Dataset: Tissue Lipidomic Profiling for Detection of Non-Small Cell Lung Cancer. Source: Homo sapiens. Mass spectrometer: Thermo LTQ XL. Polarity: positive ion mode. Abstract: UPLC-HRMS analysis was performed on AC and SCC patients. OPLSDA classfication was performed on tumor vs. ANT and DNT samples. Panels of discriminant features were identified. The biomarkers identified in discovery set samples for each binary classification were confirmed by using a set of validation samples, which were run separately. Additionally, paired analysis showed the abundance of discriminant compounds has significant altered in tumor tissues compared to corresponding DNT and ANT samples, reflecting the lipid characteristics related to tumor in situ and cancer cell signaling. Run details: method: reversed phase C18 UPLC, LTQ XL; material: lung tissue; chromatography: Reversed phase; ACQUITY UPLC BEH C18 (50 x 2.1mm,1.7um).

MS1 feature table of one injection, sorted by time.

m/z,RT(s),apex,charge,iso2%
102.1277,6,1.9e5,-,-
162.1130,33,1.2e6,-,-
132.1020,33,5.0e5,1,-
358.2027,33,4.8e5,1,-
104.1038,33,5.7e4,-,-
104.1070,35,1.2e7,-,-
204.1238,35,2.4e6,1,-
305.1585,35,7.1e5,1,-
349.1848,35,6.3e5,1,-
393.2111,35,4.6e5,-,-
261.1323,35,4.2e5,-,-
116.0706,35,2.9e5,1,-
221.1870,35,2.6e5,-,-
102.1277,35,2.6e5,-,-
300.2030,35,2.0e5,-,-
126.0221,35,1.9e5,-,-
159.0282,35,1.6e5,-,-
148.0043,35,1.3e5,-,-
137.0711,35,8.7e4,-,-
162.1493,35,8.1e4,-,-
158.9646,35,7.2e4,-,-
169.9863,35,7.0e4,-,-
182.0818,35,6.9e4,-,-
365.1591,37,1.2e6,1,-
409.1855,37,1.0e6,1,3
321.1326,37,7.8e5,1,3
453.2115,37,6.1e5,1,2
166.0869,37,4.3e5,1,-
277.1062,37,4.2e5,-,-
156.0426,37,2.8e5,-,-
112.0869,37,2.3e5,-,-
497.2371,37,2.1e5,1,-
175.0023,37,1.5e5,-,-
147.0768,37,1.3e5,-,-
104.1086,37,1.2e5,-,-
150.0588,37,1.1e5,-,-
106.9504,37,1.1e5,-,-
217.1056,37,8.5e4,-,-
275.2131,37,8.5e4,1,-
120.0655,37,6.7e4,-,-
541.2625,37,6.4e4,-,-
104.1070,40,7.1e6,-,-
118.0864,40,8.8e5,1,-
162.1131,40,7.0e5,-,-
490.2819,40,3.3e5,1,-
409.1638,40,7.3e4,-,-
123.0554,40,6.2e4,-,-
425.1385,42,1.4e6,1,2
404.2091,42,1.3e6,1,1
132.1022,42,1.1e6,1,-
518.3133,42,6.3e5,1,-
148.0609,42,3.2e5,-,-
479.3606,42,2.4e5,1,-
839.3431,42,1.7e5,1,-
387.1815,42,1.3e5,1,-
175.1196,42,1.1e5,-,-
811.3100,42,8.5e4,-,-
437.1938,42,5.9e4,1,-
246.2440,42,5.8e4,-,-
274.2757,44,1.1e7,1,1
318.3018,44,1.9e6,1,1
432.2404,44,1.5e6,1,1
453.1698,44,1.4e6,1,2
362.3282,44,4.9e5,1,-
526.2928,44,2.9e5,1,-
393.2876,44,1.9e5,1,-
415.2128,44,1.3e5,1,-
498.2608,44,1.1e5,1,-
147.1132,44,1.1e5,-,-
867.3740,44,7.2e4,1,-
391.3540,44,6.0e4,-,-
288.2912,47,4.1e6,1,1
230.2491,47,4.7e5,1,-
244.2648,47,3.2e5,1,-
272.2602,49,2.0e5,-,-
278.2489,49,8.9e4,-,-
112.0869,51,1.1e6,1,-
302.3067,51,7.8e5,1,5
664.4664,51,6.9e5,1,3
708.4929,51,5.2e5,1,-
346.3329,51,3.5e5,1,-
304.2859,51,3.1e5,1,-
752.5190,51,3.0e5,1,5
641.3680,51,1.6e5,1,-
796.5438,51,1.1e5,1,-
685.3935,51,1.0e5,-,-
729.4195,51,6.5e4,1,-
840.5691,51,6.4e4,1,-
316.3224,54,3.0e6,1,1
296.2599,54,1.2e6,1,-
112.0869,54,1.2e6,1,-
576.4129,54,8.4e5,1,3
620.4397,54,8.2e5,1,3
532.3863,54,8.1e5,1,-
488.3599,54,6.6e5,1,-
280.2649,54,4.3e5,1,-
372.3123,54,2.9e5,1,-
334.2155,54,2.1e5,1,-
407.3393,54,1.8e5,1,-
336.2311,54,1.8e5,1,5
279.1604,54,1.5e5,1,-
597.3414,54,1.4e5,1,-
318.2415,54,1.3e5,1,-
320.2571,54,1.3e5,1,-
553.3150,54,1.2e5,1,-
509.2885,54,8.8e4,1,-
465.2621,54,6.4e4,-,-
444.3338,56,5.1e5,1,-
400.3075,56,3.9e5,1,-
272.2963,56,2.6e5,1,-
356.2809,56,1.6e5,1,-
368.4264,56,1.4e5,-,-
398.3279,56,1.1e5,1,-
298.2755,58,7.3e5,1,-
424.3439,58,3.2e5,1,-
332.3173,58,2.6e5,1,-
544.3414,58,1.9e5,1,-
409.3547,58,7.5e4,-,-
502.2941,58,7.4e4,1,-
308.2960,58,6.9e4,1,-
330.3381,61,6.5e5,1,-
520.3416,61,5.4e5,1,2
300.2910,61,2.7e5,1,-
374.3644,61,2.4e5,1,-
284.3326,61,1.8e5,1,-
324.2910,61,9.5e4,1,-
356.3537,63,3.5e5,1,-
550.4484,63,3.1e5,1,3
400.3786,63,1.2e5,1,-
523.2469,63,1.0e5,1,-
596.3707,63,8.2e4,1,-
400.3439,66,2.0e6,1,2
502.3177,66,7.9e5,1,2
426.3593,66,6.0e5,1,-
336.3272,68,1.1e5,1,-
278.2491,68,1.1e5,1,-
412.3795,68,8.8e4,1,-
228.1968,68,7.1e4,-,-
496.3416,70,3.4e6,1,3
522.3571,70,4.5e5,1,2
352.3225,70,3.4e5,1,-
534.4532,70,1.9e5,1,-
452.3750,70,1.8e5,1,-
326.3067,70,1.5e5,1,-
121.1223,70,6.2e4,-,-
254.2491,73,6.6e4,-,-
391.2856,73,5.9e4,-,-
533.5053,73,5.8e4,1,-
454.2947,75,2.1e5,1,3
480.3104,75,1.5e5,1,-
312.3638,78,2.1e5,1,-
280.2650,80,1.9e6,1,1
559.5219,80,1.5e6,1,6
358.3695,80,5.0e5,1,1
297.2914,80,3.5e5,1,1
408.2947,80,2.8e5,1,-
326.3794,80,1.3e5,1,-
121.1224,80,6.9e4,-,-
302.2467,80,6.5e4,1,-
438.2997,82,4.4e5,1,-
554.1781,85,9.3e4,1,11
428.3755,87,5.9e5,1,-
354.3383,87,2.3e5,1,-
454.3909,87,1.4e5,1,-
537.5374,93,1.1e6,1,4
256.2649,93,5.6e5,1,-
511.5216,93,2.1e5,-,-
228.1969,98,1.7e6,1,-
524.3730,98,1.6e6,1,2
408.3102,98,7.9e5,1,1
771.6488,98,2.2e5,1,6
667.6006,98,2.0e5,1,4
386.3279,98,1.7e5,1,-
623.5319,98,1.5e5,1,5
665.5788,98,1.1e5,1,-
105.0422,98,1.0e5,-,-
227.2129,98,1.0e5,-,-
424.2834,98,9.2e4,1,-
563.5535,100,7.9e6,1,7
282.2806,100,5.2e6,1,1
299.3070,100,7.5e5,1,1
304.2623,100,2.8e5,1,-
585.5337,100,6.1e4,1,-
917.7886,102,1.0e5,1,14
482.3258,104,1.0e6,1,2
244.1920,107,7.8e5,1,-
102.1276,109,6.6e4,-,-
466.3312,123,1.7e5,1,-
628.1976,123,9.5e4,1,19
558.4391,125,3.2e5,1,3
102.1277,127,1.7e5,1,-
456.4065,127,9.4e4,1,1
184.0741,129,6.3e4,1,-
102.1276,131,1.7e5,1,-
567.5851,140,8.7e5,1,6
284.2964,141,8.5e5,1,1
301.3230,141,8.1e4,1,-
593.6011,142,1.9e6,1,8
619.6168,143,2.2e6,1,9
310.3120,143,1.8e6,1,2
